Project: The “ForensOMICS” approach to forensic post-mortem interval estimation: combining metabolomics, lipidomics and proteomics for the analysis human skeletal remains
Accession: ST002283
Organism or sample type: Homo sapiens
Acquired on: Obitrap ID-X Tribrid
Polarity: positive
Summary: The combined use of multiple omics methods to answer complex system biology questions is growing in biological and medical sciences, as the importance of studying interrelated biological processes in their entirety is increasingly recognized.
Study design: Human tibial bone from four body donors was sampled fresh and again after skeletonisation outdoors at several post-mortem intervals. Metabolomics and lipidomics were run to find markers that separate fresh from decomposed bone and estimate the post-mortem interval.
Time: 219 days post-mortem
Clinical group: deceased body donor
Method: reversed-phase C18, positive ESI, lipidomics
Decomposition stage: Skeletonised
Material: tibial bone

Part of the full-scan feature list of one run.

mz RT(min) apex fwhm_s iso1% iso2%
1138.9198 11.91 2.1e5 5 53 -
894.8100 11.91 2.0e5 5 68 -
922.8393 11.91 1.9e5 6 - -
576.5510 11.91 1.8e5 6 - -
602.5651 11.92 3.1e5 7 44 -
825.6925 11.93 6.0e5 9 62 23
920.8250 11.93 2.4e5 6 81 -
665.7961 11.93 1.9e5 16 - -
773.6612 11.95 1.7e5 3 - -
867.6808 11.96 1.6e5 7 - -
851.7077 11.97 7.5e5 8 57 17
788.7114 11.97 6.0e5 10 61 -
679.6377 11.97 2.6e5 5 41 -
734.7370 11.97 1.6e5 5 - -
903.7390 12.04 7.8e5 6 61 22
919.7129 12.04 2.1e5 4 - -
925.7967 12.05 3.2e5 6 - -
563.7368 12.05 2.7e5 10 - -
369.3518 12.05 2.1e5 5 - -
940.8283 12.05 2.0e5 6 - -
732.5989 12.05 1.6e5 5 - -
725.6796 12.09 7.7e5 2 49 -
813.6929 12.09 4.1e5 10 47 -
859.1027 12.09 2.1e5 6 - -
580.9305 12.09 2.0e5 10 - -
441.2973 12.09 1.8e5 7 - -
770.7378 12.09 1.8e5 3 - -
864.7429 12.09 1.7e5 5 - -
646.9693 12.10 2.8e5 2 - -
736.7530 12.10 2.4e5 6 43 -
948.7801 12.13 2.2e5 4 - -
780.7793 12.13 2.0e5 6 - -
524.7080 12.17 2.8e5 4 - -
840.7120 12.17 1.9e5 12 - -
504.3672 12.18 1.9e5 42 - -
1126.8274 12.18 1.7e5 24 - -
642.4435 12.19 1.9e5 48 - -
665.7959 12.19 1.8e5 14 - -
680.8060 12.19 1.7e5 14 - -
519.7108 12.19 1.7e5 15 - -
886.7835 12.20 5.4e5 11 - -
839.7084 12.20 3.4e5 9 - -
923.6363 12.20 2.9e5 10 - -
915.8180 12.20 2.5e5 10 - -
968.1645 12.20 2.4e5 11 - -
954.8327 12.20 2.3e5 8 70 -
509.6985 12.20 2.3e5 7 - -
583.7440 12.20 1.9e5 4 - -
1152.9355 12.20 1.9e5 3 71 -
823.0740 12.20 1.9e5 4 - -
525.0423 12.20 1.7e5 8 - -
826.7736 12.20 1.7e5 13 - -
1108.9093 12.20 1.7e5 4 76 -
865.7244 12.21 2.1e5 11 67 -
658.6279 12.25 5.1e5 6 43 -
607.7627 12.25 2.4e5 10 - -
666.4658 12.25 2.1e5 25 - -
572.9327 12.25 2.0e5 13 - -
378.3305 12.25 1.9e5 18 - -
695.4808 12.25 1.6e5 14 - -
590.5650 12.26 3.6e5 4 61 -
887.7862 12.26 4.4e5 8 - -
914.8145 12.26 3.7e5 10 - -
890.7293 12.26 3.1e5 6 - -
787.6371 12.27 4.7e5 4 61 23
835.6187 12.27 2.2e5 40 - -
641.7763 12.28 1.7e5 4 - -
953.8336 12.30 3.4e5 7 - -
952.8300 12.33 5.6e5 6 - -
919.7850 12.33 5.0e5 4 - -
873.7305 12.34 4.9e5 7 74 -
510.0332 12.37 1.8e5 5 - -
487.3605 12.39 2.1e5 13 - -
990.1789 12.39 1.9e5 5 - -
879.8102 12.40 4.0e5 6 - -
730.5835 12.40 3.6e5 3 22 -
627.1009 12.42 1.7e5 12 76 -
843.6804 12.42 3.3e5 3 36 -
801.6930 12.42 2.8e5 5 44 -
934.7833 12.42 2.7e5 5 77 -
1038.7763 12.42 2.2e5 8 - -
510.3655 12.42 1.7e5 11 - -
869.6974 12.43 2.8e5 8 59 -
536.4030 12.43 1.8e5 13 - -
604.5808 12.44 6.9e5 5 - -
804.6033 12.44 1.9e5 13 - -
680.8053 12.44 1.7e5 3 - -
895.7128 12.45 4.3e5 8 - -
942.8450 12.45 2.6e5 7 - -
506.3923 12.47 2.1e5 20 - -
881.7456 12.48 4.3e5 7 - -
927.8147 12.48 5.7e5 9 - -
780.7428 12.48 2.6e5 9 45 -
943.8499 12.48 2.0e5 6 - -
907.7606 12.49 3.6e5 7 - -
896.7164 12.49 2.4e5 9 - -
921.7296 12.49 2.3e5 7 73 -
514.3921 12.49 2.0e5 11 - -
752.6904 12.52 2.2e5 7 67 -
367.3363 12.52 1.7e5 6 - -
646.6279 12.53 7.5e5 6 55 12
920.8559 12.53 4.9e5 7 64 32
894.8314 12.53 2.1e5 7 - -
954.8436 12.55 2.3e5 16 - -
841.7239 12.57 4.5e5 6 48 -
672.6433 12.57 2.6e5 8 52 -
602.9430 12.57 2.1e5 10 - -
666.4659 12.57 2.0e5 18 - -
576.5340 12.57 1.6e5 6 - -
627.4353 12.60 2.1e5 7 - -
926.8140 12.61 6.2e5 10 - -
636.7792 12.61 5.2e5 3 - -
796.7367 12.61 5.2e5 2 - -
592.4187 12.61 4.9e5 7 - -
510.3998 12.61 4.2e5 11 - -
873.7301 12.61 3.4e5 10 - -
407.3367 12.61 2.8e5 7 - -
509.6986 12.61 2.6e5 3 - -
994.7494 12.61 2.1e5 7 - -
815.7085 12.61 2.0e5 10 43 -
854.6865 12.61 1.9e5 3 - -
779.0476 12.61 1.9e5 10 - -
602.4727 12.61 1.8e5 7 - -
542.4250 12.61 1.8e5 35 - -
469.8624 12.61 1.8e5 6 - -
519.7110 12.61 1.8e5 7 - -
950.7239 12.61 1.7e5 13 - -
764.7846 12.61 1.7e5 5 - -
1082.8018 12.61 1.7e5 31 - -
1036.0222 12.61 1.6e5 4 81 -
768.7425 12.62 5.0e5 5 58 -
796.7741 12.62 3.9e5 5 36 -
706.6273 12.62 3.2e5 8 - -
922.8105 12.62 3.1e5 5 - -
630.5964 12.62 2.7e5 6 62 -
789.6533 12.63 3.2e5 6 61 -
867.7388 12.64 5.2e5 8 - -
935.7870 12.64 3.6e5 6 - -
870.7094 12.64 2.7e5 6 - -
514.4212 12.64 1.9e5 28 - -
911.7077 12.64 1.8e5 4 - -
641.7767 12.65 2.3e5 10 - -
889.7256 12.67 7.8e5 6 62 23
934.7845 12.67 5.0e5 6 - -
868.7427 12.67 3.1e5 8 - -
874.7339 12.67 2.4e5 6 - -
871.7135 12.67 1.8e5 6 - -
893.7544 12.68 2.6e5 6 55 -
907.7560 12.68 1.8e5 5 - -
914.8149 12.69 2.8e5 7 - -
932.8262 12.72 1.7e5 4 - -
904.7932 12.73 2.7e5 4 56 -
636.4450 12.74 3.7e5 4 - -
934.8192 12.74 1.9e5 7 70 -
914.7068 12.74 1.8e5 4 - -
820.7737 12.74 1.8e5 9 - -
948.8375 12.74 1.8e5 8 - -
1170.8540 12.74 1.7e5 15 - -
598.4174 12.75 2.2e5 35 - -
913.7027 12.77 2.1e5 5 - -
919.7843 12.79 6.0e5 5 - -
902.6265 12.79 2.9e5 3 - -
879.7604 12.79 1.9e5 5 - -
1038.7762 12.79 1.9e5 12 - -
933.7957 12.79 1.8e5 5 - -
926.8154 12.80 3.2e5 7 - -
447.3832 12.80 1.7e5 4 - -
794.7578 12.80 2.3e5 6 48 -
680.8059 12.80 1.8e5 17 - -
789.7871 12.85 1.8e5 8 - -
945.8650 12.87 3.7e5 6 - -
924.7474 12.87 2.3e5 7 75 -
627.1014 12.87 1.9e5 20 - -
933.8586 12.88 6.2e5 7 - -
1009.7418 12.88 2.6e5 6 - -
665.7961 12.88 1.8e5 23 - -
788.7841 12.89 3.4e5 7 - -
814.7996 12.89 2.1e5 8 - -
967.6622 12.89 1.9e5 7 - -
909.6191 12.90 2.1e5 12 - -
497.3880 12.91 2.3e5 8 - -
762.7692 12.91 2.1e5 7 68 -
934.8648 12.91 1.8e5 6 - -
727.5259 12.91 1.8e5 4 - -
944.8607 12.92 5.4e5 7 - -
534.0525 12.92 5.0e5 3 - -
923.7437 12.92 4.3e5 7 - -
829.7241 12.92 4.3e5 6 66 53
871.7140 12.92 3.5e5 4 - -
666.1310 12.92 3.3e5 3 - -
577.5188 12.92 2.9e5 4 48 -
956.8613 12.92 2.6e5 11 74 -
958.8757 12.92 2.4e5 6 - -
947.8735 12.92 2.3e5 5 - -
866.0969 12.92 3.6e5 24 - -
618.5965 12.92 3.5e5 5 54 -
910.1215 12.92 1.9e5 6 - -
932.1365 12.92 1.7e5 6 - -
990.1787 12.93 1.9e5 7 - -
694.6259 12.94 2.8e5 7 50 -
602.9434 12.94 1.7e5 19 - -
666.6177 12.98 6.1e5 4 49 -
369.3520 12.98 4.2e5 5 29 -
782.7584 12.98 2.4e5 6 62 -
720.6429 12.98 2.2e5 9 - -
808.7739 12.99 3.3e5 6 45 -
810.7893 12.99 1.8e5 3 - -
694.6499 13.00 2.6e5 5 64 -
872.7252 13.01 2.7e5 7 - -
873.7290 13.02 2.5e5 6 39 -
510.0330 13.02 2.1e5 11 - -
791.6689 13.03 5.5e5 6 55 23
920.8538 13.04 4.2e5 13 34 -
869.7548 13.04 4.0e5 7 70 -
752.7475 13.04 1.9e5 19 - -
843.7389 13.04 1.6e5 11 - -
642.1115 13.05 1.7e5 4 - -
680.8057 13.06 2.1e5 11 - -
510.4360 13.08 3.6e5 2 - -
1140.8176 13.08 3.4e5 3 - -
583.0749 13.08 3.1e5 4 - -
835.6192 13.08 3.0e5 6 - -
1184.8438 13.08 2.9e5 3 - -
778.7634 13.08 2.4e5 18 - -
487.3609 13.08 2.2e5 5 - -
443.3356 13.08 2.1e5 2 - -
554.4622 13.08 2.1e5 10 - -
868.8209 13.08 1.8e5 13 - -
881.1148 13.09 1.9e5 41 - -
917.8332 13.14 5.2e5 11 - -
895.7705 13.14 4.0e5 11 58 -
576.5341 13.16 2.6e5 6 38 -
916.8308 13.17 6.6e5 10 - -
988.9183 13.17 4.9e5 5 76 30
834.7892 13.17 1.9e5 14 - -
960.8875 13.17 7.8e5 6 87 32
944.8613 13.20 4.1e5 12 - -
674.6588 13.20 4.1e5 5 48 -
860.8043 13.20 1.8e5 9 46 -
632.6121 13.24 3.9e5 5 52 -
812.7106 13.26 1.6e5 4 - -
708.6430 13.27 2.7e5 6 - -
569.0685 13.28 2.0e5 6 - -
766.7632 13.30 5.3e5 7 57 24
764.7477 13.30 2.6e5 7 46 -
792.7780 13.30 2.2e5 10 - -
740.7480 13.30 1.7e5 8 - -
504.3668 13.30 1.7e5 25 - -
1052.7639 13.31 8.1e5 2 51 -
816.8150 13.31 8.0e5 7 - -
570.4194 13.31 7.6e5 2 - -
817.8184 13.31 7.6e5 5 28 -
836.5868 13.31 7.6e5 2 - -
920.6858 13.31 7.5e5 2 46 -
716.5140 13.31 7.4e5 2 - -
772.6130 13.31 7.4e5 6 54 -
791.5917 13.31 7.2e5 3 - -
534.0516 13.31 7.0e5 2 - -
842.8304 13.31 7.0e5 5 42 -
878.6392 13.31 6.9e5 2 - -
832.6340 13.31 6.7e5 2 - -
902.1250 13.31 6.5e5 2 - -
844.0829 13.31 6.4e5 5 57 -
905.6937 13.31 6.4e5 2 32 -
1096.7899 13.31 6.4e5 2 50 -
788.6079 13.31 6.4e5 2 43 -
497.4239 13.31 6.3e5 2 - -
716.5506 13.31 6.3e5 2 45 -
820.5964 13.31 6.3e5 2 - -
705.0108 13.31 6.2e5 2 - -
576.4095 13.31 6.1e5 2 - -
1140.8165 13.31 5.9e5 2 52 -
466.3740 13.31 5.9e5 2 - -
614.4470 13.31 5.6e5 2 - -
749.0371 13.31 5.5e5 5 - -
684.5610 13.31 5.5e5 2 28 -
578.4127 13.31 5.4e5 3 - -
519.0419 13.31 5.4e5 11 62 -
861.6681 13.31 5.3e5 2 - -
760.5392 13.31 5.3e5 2 61 -
838.7832 13.31 5.3e5 3 - -
924.1382 13.31 5.3e5 6 - -
536.4024 13.31 5.2e5 3 - -
629.4658 13.31 4.8e5 2 39 -
744.5822 13.31 4.8e5 2 - -
554.4252 13.31 4.7e5 2 - -
598.0852 13.31 4.6e5 2 - -
629.5018 13.31 4.6e5 2 - -
620.4355 13.31 4.5e5 2 - -
395.3562 13.31 4.5e5 3 - -
524.4517 13.31 4.4e5 2 - -
880.6134 13.31 4.4e5 5 - -
476.3060 13.31 4.4e5 2 - -
622.4394 13.31 4.4e5 3 - -
1184.8430 13.31 4.3e5 2 78 -
640.5349 13.31 4.3e5 2 - -
888.1087 13.31 4.3e5 2 - -
668.9827 13.31 4.2e5 2 - -
563.7366 13.31 4.2e5 2 - -
704.5420 13.31 4.2e5 2 - -
528.4365 13.31 4.2e5 2 - -
642.4776 13.31 4.2e5 2 - -
378.3300 13.31 4.1e5 3 - -
391.3421 13.31 4.0e5 4 - -
636.4450 13.31 3.9e5 3 - -
568.7337 13.31 3.8e5 4 - -
539.0490 13.31 3.8e5 12 - -
583.4094 13.31 3.7e5 3 - -
922.6650 13.31 3.6e5 2 - -
454.3734 13.31 3.6e5 2 - -
488.3584 13.31 3.6e5 3 - -
436.3631 13.31 3.6e5 3 - -
497.3873 13.31 3.6e5 2 - -
873.7297 13.31 3.6e5 3 - -
498.3993 13.31 3.5e5 3 - -
443.3348 13.31 3.5e5 2 - -
686.5036 13.31 3.5e5 3 - -
804.6034 13.31 3.4e5 2 - -
729.5905 13.31 3.3e5 3 - -
508.4564 13.31 3.3e5 4 - -
612.4263 13.31 3.3e5 2 - -
945.6495 13.31 3.2e5 4 99 -
612.5028 13.31 3.2e5 3 - -
440.3847 13.31 3.2e5 4 - -
484.4108 13.31 3.2e5 3 - -
651.1204 13.31 3.2e5 3 - -
656.5292 13.31 3.1e5 3 - -
735.0217 13.31 3.1e5 5 - -
436.3994 13.31 3.1e5 3 - -
594.9455 13.31 3.1e5 3 - -
480.4257 13.31 3.1e5 6 - -
444.3321 13.31 3.0e5 2 - -
690.9955 13.31 3.0e5 17 - -
568.4771 13.31 3.0e5 3 - -
1012.1910 13.31 3.0e5 5 - -
539.7179 13.31 2.7e5 3 - -
492.8646 13.31 2.7e5 4 - -
381.3407 13.31 2.5e5 3 - -
674.5015 13.31 2.4e5 3 - -
779.0472 13.31 2.4e5 3 - -
364.3143 13.31 2.3e5 3 - -
409.3718 13.31 2.3e5 3 - -
614.4077 13.31 2.3e5 3 - -
727.5260 13.31 2.3e5 7 - -
492.3630 13.31 2.3e5 5 - -
695.4799 13.31 2.3e5 5 - -
646.4989 13.31 2.2e5 10 - -
794.7930 13.31 2.2e5 7 68 -
989.6757 13.31 2.2e5 5 93 -
801.0608 13.31 2.2e5 9 - -
967.6614 13.31 2.1e5 6 - -
790.5499 13.31 2.1e5 3 - -
514.3745 13.31 2.0e5 10 - -
525.0427 13.31 2.0e5 14 - -
643.4051 13.31 2.0e5 8 - -
1082.8030 13.31 1.9e5 8 - -
709.6462 13.31 1.9e5 6 - -
564.3590 13.31 1.9e5 3 - -
487.3607 13.31 1.9e5 7 - -
822.7892 13.31 1.9e5 10 - -
848.6296 13.31 1.9e5 4 - -
392.3736 13.31 1.8e5 19 - -
790.7636 13.31 1.8e5 10 - -
379.3612 13.31 1.8e5 8 - -
392.3373 13.31 1.7e5 25 - -
665.4191 13.31 1.7e5 5 - -
935.8005 13.31 1.7e5 6 - -
958.8767 13.34 5.5e5 6 64 -
925.7597 13.35 4.2e5 5 45 -
946.8759 13.35 3.7e5 7 78 21
806.7946 13.35 3.3e5 5 43 -
1126.8280 13.35 1.9e5 19 - -
1046.9085 13.36 3.2e5 5 67 39
899.7436 13.36 2.7e5 5 76 -
790.8001 13.37 3.8e5 6 58 -
857.7532 13.38 3.9e5 6 65 -
1043.9893 13.41 3.8e5 5 67 48
1039.0337 13.42 3.2e5 6 87 34
1022.0069 13.42 2.5e5 6 64 -
1067.0642 13.42 1.7e5 4 75 -
506.3922 13.43 1.6e5 37 - -
754.7637 13.46 8.0e5 4 38 -
828.7213 13.46 3.4e5 5 61 -
782.7937 13.46 2.5e5 4 51 -
680.8056 13.50 1.9e5 8 - -
919.8498 13.51 5.0e5 14 - -
897.7860 13.51 3.0e5 5 50 -
1053.0493 13.51 2.6e5 5 59 -
778.7635 13.51 2.4e5 6 - -
696.6648 13.51 2.8e5 5 - -
369.3518 13.52 4.7e5 5 - -
1058.0048 13.52 2.7e5 4 56 -
830.8313 13.52 2.4e5 6 - -
752.7481 13.52 1.9e5 5 - -
656.4539 13.52 1.8e5 7 - -
534.7209 13.52 1.7e5 6 - -
781.7823 13.52 1.7e5 20 - -
668.6332 13.52 1.6e5 5 66 -
918.8467 13.56 7.9e5 14 - -
876.7978 13.56 2.5e5 3 - -
